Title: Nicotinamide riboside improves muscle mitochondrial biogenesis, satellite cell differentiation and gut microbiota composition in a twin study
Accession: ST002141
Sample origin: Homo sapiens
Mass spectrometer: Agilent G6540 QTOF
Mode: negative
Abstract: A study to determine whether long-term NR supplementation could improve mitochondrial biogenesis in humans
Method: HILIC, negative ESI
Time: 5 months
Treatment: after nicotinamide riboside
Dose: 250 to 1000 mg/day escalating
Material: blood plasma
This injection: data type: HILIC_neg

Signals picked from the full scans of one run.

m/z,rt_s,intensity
604.999,186,9.3e2
520.999,186,9.1e2
426.988,187,1.1e3
553.000,187,9.9e2
574.997,187,9.0e2
769.005,187,8.8e2
682.999,187,8.5e2
372.995,187,8.2e2
637.002,187,8.2e2
412.996,188,9.1e2
352.995,188,8.6e2
314.991,189,1.0e3
368.986,189,1.0e3
466.999,189,9.1e2
466.803,190,9.2e2
1136.495,191,1.2e3
382.842,191,9.8e2
1390.380,191,1.1e3
1306.417,191,8.7e2
1095.512,191,8.6e2
1220.455,192,8.2e2
550.764,192,1.2e3
634.726,193,1.2e3
286.854,194,8.0e2
120.928,195,1.2e3
424.988,195,8.5e2
376.992,196,9.5e2
1227.874,196,8.9e2
601.002,196,8.1e2
604.999,196,8.0e2
704.357,197,1.2e3
1008.075,197,9.3e2
374.993,197,8.2e2
456.993,197,8.0e2
549.002,197,7.9e2
330.699,201,8.8e2
112.896,202,9.9e2
594.996,202,1.1e3
364.989,202,1.0e3
436.997,202,9.8e2
426.990,202,8.8e2
771.009,202,8.6e2
306.993,202,8.5e2
70.946,202,8.5e2
642.999,202,8.2e2
1008.071,203,1.2e3
599.002,203,1.1e3
662.997,203,1.1e3
743.003,203,1.0e3
482.996,203,1.0e3
270.985,203,8.9e2
719.005,203,8.9e2
957.977,203,8.8e2
468.993,203,8.8e2
535.004,203,8.5e2
399.002,203,8.3e2
302.991,203,1.2e3
456.996,203,1.1e3
558.489,203,1.1e3
352.995,203,1.1e3
665.002,203,9.9e2
550.993,203,9.7e2
669.004,203,9.5e2
670.999,203,9.5e2
316.995,203,9.5e2
657.002,203,9.2e2
484.556,203,9.2e2
512.993,203,8.9e2
222.999,203,8.9e2
759.004,203,8.8e2
624.998,203,8.7e2
408.626,203,8.6e2
689.002,203,8.3e2
254.992,203,8.2e2
983.017,203,8.0e2
1010.067,203,7.9e2
322.994,204,1.3e3
308.997,204,1.2e3
455.004,204,1.2e3
565.001,204,1.2e3
317.003,204,1.1e3
504.998,204,1.1e3
581.000,204,1.1e3
300.992,204,1.1e3
517.001,204,1.1e3
532.998,204,1.1e3
482.558,204,1.1e3
590.996,204,1.1e3
465.000,204,1.1e3
556.492,204,1.0e3
673.003,204,1.0e3
568.994,204,1.0e3
632.421,204,1.0e3
286.993,204,1.0e3
478.998,204,9.9e2
610.999,204,9.8e2
693.008,204,9.6e2
508.997,204,9.3e2
687.009,204,9.1e2
561.007,204,8.9e2
